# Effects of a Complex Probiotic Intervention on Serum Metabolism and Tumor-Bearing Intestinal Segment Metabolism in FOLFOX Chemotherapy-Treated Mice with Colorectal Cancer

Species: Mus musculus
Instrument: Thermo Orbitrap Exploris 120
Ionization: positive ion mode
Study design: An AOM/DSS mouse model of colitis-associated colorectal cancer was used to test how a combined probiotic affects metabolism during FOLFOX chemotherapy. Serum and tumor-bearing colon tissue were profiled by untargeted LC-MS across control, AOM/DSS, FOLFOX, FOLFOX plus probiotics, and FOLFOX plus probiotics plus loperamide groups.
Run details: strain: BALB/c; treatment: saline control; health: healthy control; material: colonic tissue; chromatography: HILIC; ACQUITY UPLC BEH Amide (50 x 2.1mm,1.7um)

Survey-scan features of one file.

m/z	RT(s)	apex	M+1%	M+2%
79.008	68	8.5e5	-	-
552.059	68	8.4e5	-	-
499.057	68	8.1e5	-	-
79.452	68	7.7e5	-	-
660.063	68	7.7e5	-	-
84.081	68	7.3e5	-	-
658.066	68	6.9e5	-	-
497.060	68	6.8e5	-	-
393.050	68	6.7e5	-	-
554.056	68	6.5e5	-	-
391.053	68	6.4e5	-	-
501.054	68	6.3e5	-	-
553.058	68	5.6e5	-	-
605.063	68	5.4e5	47	87
78.786	68	4.3e5	-	-
656.069	68	4.2e5	-	-
550.062	68	4.0e5	-	-
609.056	68	3.2e5	-	-
344.041	68	3.1e5	-	-
442.059	68	2.8e5	-	-
503.051	68	2.7e5	-	-
603.066	68	2.6e5	54	-
495.063	68	2.4e5	-	-
286.103	68	2.3e5	-	-
676.092	68	2.1e5	49	-
674.094	68	1.9e5	-	-
873.074	68	5.3e5	-	-
662.060	68	4.9e5	-	-
395.047	68	3.6e5	-	-
389.056	68	3.1e5	-	-
556.054	68	2.6e5	29	-
234.108	68	2.1e5	-	-
257.113	70	2.6e5	-	-
138.043	71	3.3e6	-	-
407.240	71	1.9e5	-	-
137.056	72	1.6e6	-	-
1190.094	72	6.5e5	18	-
210.134	72	7.8e5	-	-
703.576	72	4.9e5	53	-
1188.096	72	2.9e5	-	-
452.394	72	2.5e5	-	-
173.085	72	2.4e5	-	-
482.404	72	2.3e5	-	-
170.092	72	2.2e5	-	-
1197.080	72	1.9e5	-	-
119.035	73	1.8e6	8	-
311.040	73	1.1e6	-	-
1192.092	73	1.0e6	-	-
529.338	73	4.3e5	53	-
526.431	73	3.0e5	40	-
505.037	73	2.7e5	-	-
817.075	73	2.2e5	-	-
168.051	73	2.1e5	-	-
442.389	73	1.9e5	-	-
1194.089	74	1.2e6	-	-
115.063	74	7.4e5	-	-
227.125	74	5.8e5	-	-
154.073	74	5.7e5	-	-
110.035	74	4.8e5	-	-
567.143	74	4.5e5	-	-
200.078	74	3.0e5	-	-
160.061	74	2.9e5	-	-
570.457	74	2.8e5	37	-
467.068	74	2.5e5	-	-
409.123	74	2.5e5	-	-
431.092	74	1.8e5	-	-
181.009	74	8.0e5	-	-
212.957	74	4.6e5	-	-
178.072	74	4.2e5	-	-
175.999	74	3.1e5	-	-
251.101	74	2.7e5	-	-
136.038	74	2.4e5	-	-
200.054	74	2.2e5	-	-
404.142	75	1.1e6	24	-
196.983	75	9.1e5	-	-
160.024	75	2.4e5	-	-
227.970	75	2.0e5	-	-
75.026	75	1.9e5	-	-
1196.085	75	1.0e6	-	-
1198.082	76	7.4e5	-	-
137.065	76	4.4e5	-	-
248.124	76	2.6e5	-	-
1193.090	76	2.4e5	-	-
1195.086	77	2.7e5	-	-
980.077	77	2.0e5	73	60
180.032	79	1.5e6	-	-
176.037	79	2.6e5	-	-
179.040	80	3.0e6	-	-
336.053	80	2.5e6	-	-
181.037	80	1.0e6	-	-
154.072	80	5.7e5	-	-
257.062	80	5.2e5	-	-
821.069	80	4.2e5	-	-
319.226	80	1.8e5	-	-
295.066	81	2.6e6	-	-
733.996	81	9.8e5	-	-
311.040	81	8.9e5	-	-
741.099	81	7.9e5	-	-
735.993	81	7.6e5	-	-
731.999	81	7.2e5	-	-
743.095	81	6.5e5	-	-
739.101	81	6.5e5	-	-
737.990	81	5.6e5	-	-
331.205	81	4.9e5	18	-
730.002	81	4.7e5	-	-
478.293	81	4.6e5	-	-
716.024	81	4.5e5	-	-
718.021	81	4.5e5	-	-
737.103	81	4.0e5	-	-
137.060	81	4.0e5	-	-
258.108	81	3.6e5	-	-
745.093	81	3.4e5	-	-
720.018	81	3.3e5	-	-
183.101	81	2.7e5	-	-
740.086	81	2.7e5	-	-
722.015	81	2.3e5	-	-
506.420	81	2.3e5	35	-
714.027	81	2.1e5	-	-
343.006	81	2.1e5	-	-
738.088	81	2.0e5	-	-
742.083	81	2.0e5	-	-
736.090	81	1.9e5	-	-
739.988	81	1.9e5	-	-
345.002	81	1.8e5	-	-
139.050	81	2.0e6	-	-
279.170	81	1.2e6	17	-
181.009	81	1.1e6	-	-
196.983	81	9.9e5	-	-
162.066	81	9.7e5	-	-
504.404	81	9.4e5	37	-
343.295	81	9.0e5	26	-
482.422	81	8.9e5	34	13
530.287	81	7.5e5	29	-
724.527	81	6.1e5	48	18
121.039	81	4.7e5	-	-
302.088	81	4.5e5	-	-
750.542	81	4.1e5	44	-
734.569	81	3.2e5	-	-
496.420	81	2.4e5	-	-
776.557	81	2.3e5	50	-
297.126	81	2.2e5	-	-
508.435	81	2.2e5	-	-
318.300	81	2.2e5	-	-
502.389	81	2.1e5	-	-
377.230	81	2.0e5	-	-
317.048	81	1.9e5	-	-
240.095	81	1.9e5	-	-
160.024	81	1.8e5	-	-
807.572	81	1.8e5	-	-
480.405	82	9.8e5	34	-
554.287	82	5.3e5	-	-
748.527	82	5.1e5	59	-
468.325	82	3.5e5	24	-
479.392	82	3.4e5	-	-
774.542	82	2.4e5	60	-
533.325	83	2.5e6	31	-
652.337	83	1.1e6	41	-
554.255	83	5.5e5	39	-
561.356	83	5.2e5	31	-
516.299	83	4.8e5	-	-
752.557	83	3.7e5	52	-
674.319	83	3.3e5	42	-
480.278	83	3.3e5	-	-
341.243	83	2.6e5	-	-
498.288	83	2.5e5	-	-
169.076	83	2.4e5	-	-
466.389	83	2.3e5	-	-
388.243	83	1.8e5	-	-
137.040	83	1.8e6	-	-
128.143	83	6.6e5	-	-
538.281	83	5.8e5	29	-
170.092	83	3.6e5	-	-
251.996	83	2.6e5	-	-
576.237	83	2.1e5	-	-
352.165	83	1.9e5	-	-
179.118	83	1.8e5	-	-
456.405	84	1.6e6	32	5
478.389	84	1.0e6	-	-
472.342	84	9.8e5	33	-
440.373	84	8.0e5	32	-
258.145	84	7.3e5	17	-
227.139	84	5.1e5	-	-
474.358	84	4.7e5	34	-
156.984	84	3.7e5	-	-
127.073	84	3.0e5	-	-
231.076	84	3.0e5	-	-
416.300	84	2.8e5	-	-
531.312	84	2.7e5	-	-
248.064	85	8.8e5	-	-
362.121	85	5.8e5	17	-
125.071	85	3.6e5	-	-
257.124	85	2.6e5	-	-
339.141	85	2.2e5	-	-
286.080	85	2.2e5	-	-
208.071	85	2.0e5	-	-
167.081	85	1.8e5	-	-
264.038	85	8.5e5	-	-
291.049	85	7.3e5	11	-
393.224	85	5.4e5	22	-
275.075	85	4.5e5	-	-
296.100	85	3.5e5	-	-
248.124	85	3.5e5	-	-
438.358	85	2.4e5	-	-
120.055	86	2.0e6	7	-
70.029	86	5.3e5	-	-
409.198	86	4.6e5	27	-
87.055	86	3.7e5	-	-
280.127	86	3.0e5	-	-
175.999	86	2.4e5	-	-
137.064	86	1.8e5	-	-
99.055	87	4.3e5	-	-
271.274	87	2.4e5	-	-
334.100	87	6.3e5	-	-
306.965	87	4.4e5	-	-
220.044	87	4.2e5	-	-
236.018	87	4.2e5	-	-
442.389	87	3.7e5	26	-
156.040	87	3.4e5	-	-
110.071	87	3.3e5	-	-
264.053	87	3.1e5	-	-
122.071	87	2.8e5	-	-
452.373	88	3.0e6	30	-
190.050	88	3.7e5	-	-
218.989	88	2.6e5	-	-
290.991	88	2.2e5	-	-
322.938	88	2.1e5	-	-
98.919	88	2.1e5	-	-
426.388	88	2.1e5	-	-
269.009	88	2.1e5	-	-
96.922	89	6.6e5	-	-
112.896	89	5.2e5	-	-
203.015	89	4.3e5	-	-
341.122	89	2.0e5	-	-
494.360	89	8.4e5	29	-
365.134	89	3.1e5	-	-
176.037	89	1.8e5	-	-
80.948	90	4.6e5	-	-
470.326	90	2.8e5	-	-
187.068	90	1.9e5	-	-
164.057	91	9.3e5	-	-
113.046	91	3.3e5	-	-
83.060	92	2.6e6	5	-
271.092	92	9.2e5	-	-
446.326	92	6.9e5	31	-
126.066	92	2.6e5	-	-
482.404	92	2.2e5	-	-
174.149	92	1.8e5	-	-
414.357	93	3.1e6	27	4
171.028	93	1.3e6	-	-
468.344	93	9.0e5	26	-
412.342	93	8.7e5	27	-
265.154	93	7.4e5	16	-
140.118	93	5.2e5	-	-
90.066	93	4.3e5	-	-
480.346	93	3.2e5	27	-
376.189	93	1.9e5	-	-
421.246	93	1.8e5	-	-
478.329	93	8.8e5	24	-
201.937	93	4.2e5	-	-
185.963	93	3.8e5	-	-
400.287	93	2.2e5	-	-
401.317	93	2.1e5	-	-
123.988	93	2.1e5	-	-
217.911	93	1.8e5	-	-
410.325	93	1.8e5	-	-
141.999	94	2.1e6	-	-
263.142	94	6.1e5	-	-
216.098	94	6.0e5	-	-
231.058	94	3.5e5	-	-
143.995	94	2.2e5	-	-
422.326	95	1.1e6	28	-
336.101	95	9.0e5	21	-
318.181	95	1.8e5	-	-
229.060	95	4.5e5	-	-
245.034	95	3.9e5	-	-
196.083	95	2.8e5	-	-
85.029	95	2.5e5	-	-
244.191	95	1.8e5	-	-
849.624	96	1.4e6	49	-
225.090	96	1.3e6	-	-
835.664	96	1.1e6	45	17
807.636	96	8.9e5	56	-
182.048	96	8.1e5	-	-
357.347	96	4.2e5	28	-
219.076	96	3.3e5	-	-
350.086	96	3.2e5	-	-
98.975	96	2.4e5	-	-
186.112	96	2.1e5	-	-
90.410	96	1.9e5	-	-
474.294	96	1.9e5	-	-
833.650	97	2.1e6	52	-
452.313	97	1.7e6	22	-
312.130	97	1.7e6	13	-
831.634	97	7.5e5	58	-
90.186	97	7.3e5	-	-
799.668	97	6.3e5	50	18
184.003	97	4.7e5	-	-
847.608	97	4.6e5	56	-
180.088	97	4.5e5	-	-
72.081	97	4.2e5	-	-
90.297	97	3.4e5	-	-
113.071	97	2.9e5	-	-
123.940	97	2.7e5	-	-
89.962	97	2.2e5	-	-
590.454	97	7.8e5	35	-
464.387	97	4.1e5	32	-
384.310	97	3.9e5	24	-
823.606	97	3.0e5	48	-
97.039	97	2.2e5	-	-
108.055	98	1.5e6	-	-
396.311	98	1.3e6	27	-
136.062	98	1.0e6	-	-
394.295	98	7.1e5	26	-
165.065	98	5.3e5	-	-
431.274	98	4.5e5	-	-
797.653	98	3.0e5	57	-
805.620	98	2.9e5	62	-
227.114	98	2.7e5	-	-
335.127	98	2.6e5	-	-
576.438	98	2.6e5	-	-
380.185	98	2.0e5	-	-
164.081	98	2.0e5	-	-
783.637	99	2.4e6	46	-
293.059	99	9.4e5	14	-
302.063	99	8.9e5	-	-
163.050	99	8.8e5	-	-
118.032	99	7.5e5	-	-
122.081	99	5.4e5	-	-
781.622	99	5.3e5	52	-
88.050	99	4.2e5	-	-
188.175	99	3.6e5	-	-
168.025	99	2.8e5	-	-
588.438	99	2.7e5	-	-
139.914	99	2.3e5	-	-
267.072	99	2.3e5	-	-
360.022	99	2.1e5	-	-
127.098	99	5.8e5	-	-
78.287	99	5.6e5	-	-
779.604	99	5.6e5	52	-
336.070	99	4.8e5	-	-
77.951	99	3.7e5	-	-
795.577	99	3.4e5	61	-
149.071	99	3.4e5	-	-
320.096	99	3.4e5	-	-
107.966	99	3.1e5	-	-
329.182	99	2.0e5	-	-
382.295	99	2.0e5	-	-
771.637	99	1.8e5	-	-
166.072	100	2.3e6	8	-
392.279	100	9.2e5	26	-
259.103	100	8.1e5	-	-
97.076	100	5.9e5	-	-
89.107	100	2.9e5	-	-
755.607	100	2.6e5	-	-
84.181	100	2.1e5	-	-
81.045	100	1.8e5	-	-
100.050	100	1.8e5	-	-
111.055	101	3.3e6	5	-
370.295	101	3.1e6	24	-
562.422	101	1.8e6	32	-
570.389	101	6.4e5	35	-
743.605	101	5.4e5	36	27
586.363	101	4.5e5	-	-
90.055	101	4.5e5	-	-
418.316	101	2.8e5	-	-
826.506	101	2.6e5	-	-
336.137	101	2.1e5	-	-
751.572	101	1.2e6	51	-
536.406	101	1.1e6	31	-
767.546	101	1.0e6	51	-
286.089	101	1.0e6	-	-
205.060	101	8.2e5	-	-
560.406	101	6.0e5	28	-
358.295	101	6.0e5	-	-
379.295	101	4.7e5	-	-
81.178	101	3.8e5	-	-
436.355	101	3.7e5	-	-
598.387	101	3.3e5	-	-
556.374	101	3.0e5	-	-
118.086	101	2.8e5	-	-
416.300	101	2.8e5	-	-
559.336	101	2.8e5	-	-
86.096	101	2.7e5	-	-
304.150	101	2.6e5	-	-
148.039	101	2.4e5	-	-
129.066	101	2.3e5	-	-
810.532	101	2.2e5	-	-
600.402	101	1.8e5	-	-
140.002	102	2.9e6	6	-
546.391	102	1.8e6	31	-
329.316	102	1.5e6	23	-
81.066	102	9.7e5	-	-
183.061	102	8.7e5	14	17
546.332	102	7.6e5	32	-
329.149	102	6.0e5	-	-
199.999	102	4.7e5	-	-
128.143	102	4.2e5	-	-
88.076	102	3.9e5	-	-
988.655	102	3.3e5	79	-
89.034	102	2.2e5	-	-
